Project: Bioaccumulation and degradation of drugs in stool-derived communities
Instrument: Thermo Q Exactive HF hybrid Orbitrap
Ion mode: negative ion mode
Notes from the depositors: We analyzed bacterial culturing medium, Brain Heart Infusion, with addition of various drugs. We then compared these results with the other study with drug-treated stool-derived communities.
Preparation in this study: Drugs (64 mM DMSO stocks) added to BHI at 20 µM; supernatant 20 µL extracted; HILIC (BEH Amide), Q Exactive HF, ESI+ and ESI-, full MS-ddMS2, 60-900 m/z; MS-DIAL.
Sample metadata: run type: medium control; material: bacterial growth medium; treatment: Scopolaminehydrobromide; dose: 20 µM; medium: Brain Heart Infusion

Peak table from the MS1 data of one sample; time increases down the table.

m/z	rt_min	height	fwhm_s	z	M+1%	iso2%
779.293	1.63	1.5e5	4	-	-	-
72.992	1.63	1.5e5	13	-	-	-
314.136	1.63	1.5e5	8	-	-	-
87.009	1.63	1.4e5	5	-	-	-
207.008	1.63	1.4e5	4	-	-	-
317.088	1.63	1.3e5	4	-	-	-
116.034	1.64	1.3e6	3	-	-	-
60.280	1.64	7.0e5	5	-	-	-
60.279	1.64	6.6e5	5	-	-	-
242.116	1.64	5.6e5	5	-	-	-
325.081	1.64	5.5e5	6	-	-	-
285.055	1.64	5.3e5	4	-	-	-
341.045	1.64	4.0e5	5	-	-	-
505.229	1.64	3.7e5	6	-	-	-
387.050	1.64	3.6e5	5	-	-	-
133.079	1.64	3.5e5	4	-	-	-
309.107	1.64	3.4e5	5	-	-	-
120.811	1.64	2.0e5	4	-	-	-
114.055	1.64	1.4e5	19	-	-	-
359.136	1.64	1.4e5	4	-	-	-
120.814	1.64	1.4e5	5	-	-	-
450.189	1.64	1.3e5	4	-	-	-
267.010	1.64	1.3e5	18	-	-	-
527.183	1.65	2.0e5	3	-	-	-
358.162	1.65	2.0e5	4	-	-	-
134.484	1.65	1.8e5	4	-	-	-
133.611	1.65	1.8e5	4	-	-	-
313.032	1.65	1.8e5	5	-	-	-
240.071	1.65	1.6e5	4	-	-	-
336.042	1.65	1.4e5	3	-	-	-
381.019	1.65	1.3e5	2	-	-	-
583.171	1.65	1.3e5	3	-	-	-
167.055	1.65	3.9e5	4	-	-	-
140.035	1.65	3.5e5	7	-	-	-
374.172	1.65	3.5e5	5	-	-	-
279.093	1.65	3.2e5	7	-	-	-
159.007	1.65	2.4e5	18	-	-	-
100.003	1.65	2.2e5	11	-	-	-
339.096	1.65	1.8e5	5	-	-	-
236.999	1.65	1.6e5	8	-	-	-
242.174	1.65	1.6e5	3	-	-	-
488.191	1.65	1.5e5	3	-	-	-
395.077	1.65	1.5e5	2	-	-	-
387.119	1.65	1.3e5	6	-	-	-
146.938	1.67	7.8e5	37	-	-	-
288.109	1.67	2.0e5	6	-	-	-
529.125	1.67	2.2e5	3	-	-	-
121.297	1.67	1.7e5	4	-	-	-
188.933	1.67	1.4e5	12	-	-	-
112.962	1.68	2.7e5	10	-	-	-
468.075	1.68	1.9e5	3	-	-	-
342.987	1.69	1.3e6	3	-	-	-
495.118	1.69	9.7e5	3	1	18	-
110.024	1.69	7.7e5	4	-	-	-
60.766	1.69	7.4e5	4	-	-	-
60.765	1.69	6.9e5	4	-	-	-
200.056	1.69	6.2e5	4	-	-	-
244.059	1.69	5.7e5	4	-	-	-
72.266	1.69	5.4e5	4	-	-	-
208.061	1.69	4.0e5	8	-	-	-
487.132	1.69	3.7e5	2	-	-	-
471.173	1.69	3.7e5	3	-	-	-
518.226	1.69	3.6e5	3	-	-	-
379.082	1.69	3.5e5	3	-	-	-
311.050	1.69	3.4e5	3	-	-	-
404.131	1.69	3.3e5	3	-	-	-
329.021	1.69	3.2e5	3	-	-	-
163.070	1.69	3.2e5	5	-	-	-
381.061	1.69	2.9e5	4	-	-	-
373.089	1.69	2.9e5	3	-	-	-
299.034	1.69	2.8e5	6	-	-	-
494.122	1.69	2.8e5	3	-	-	-
504.184	1.69	2.4e5	2	-	-	-
324.986	1.69	2.3e5	4	-	-	-
413.183	1.69	2.3e5	4	-	-	-
389.062	1.69	2.2e5	3	-	-	-
534.294	1.69	2.1e5	6	-	-	-
542.226	1.69	1.9e5	3	-	-	-
285.018	1.69	1.8e5	9	-	-	-
252.088	1.69	1.7e5	12	-	-	-
153.030	1.69	1.6e5	3	-	-	-
416.131	1.69	1.6e5	3	-	-	-
89.264	1.69	1.5e5	4	-	-	-
425.088	1.69	1.5e5	2	-	-	-
383.991	1.69	1.5e5	3	-	-	-
487.114	1.69	1.4e5	4	-	-	-
475.103	1.69	1.3e5	3	-	-	-
327.024	1.70	9.9e5	5	-	-	-
333.094	1.70	8.0e5	4	-	-	-
452.131	1.70	4.9e5	3	1	21	-
72.268	1.70	4.8e5	4	-	-	-
385.088	1.70	4.3e5	3	-	-	-
405.115	1.70	3.6e5	4	-	-	-
152.035	1.70	3.5e5	4	-	-	-
459.174	1.70	3.3e5	3	-	-	-
388.993	1.70	3.0e5	3	-	-	-
570.243	1.70	2.8e5	4	-	-	-
237.007	1.70	2.8e5	6	-	-	-
421.092	1.70	2.7e5	3	-	-	-
344.074	1.70	2.4e5	3	-	-	-
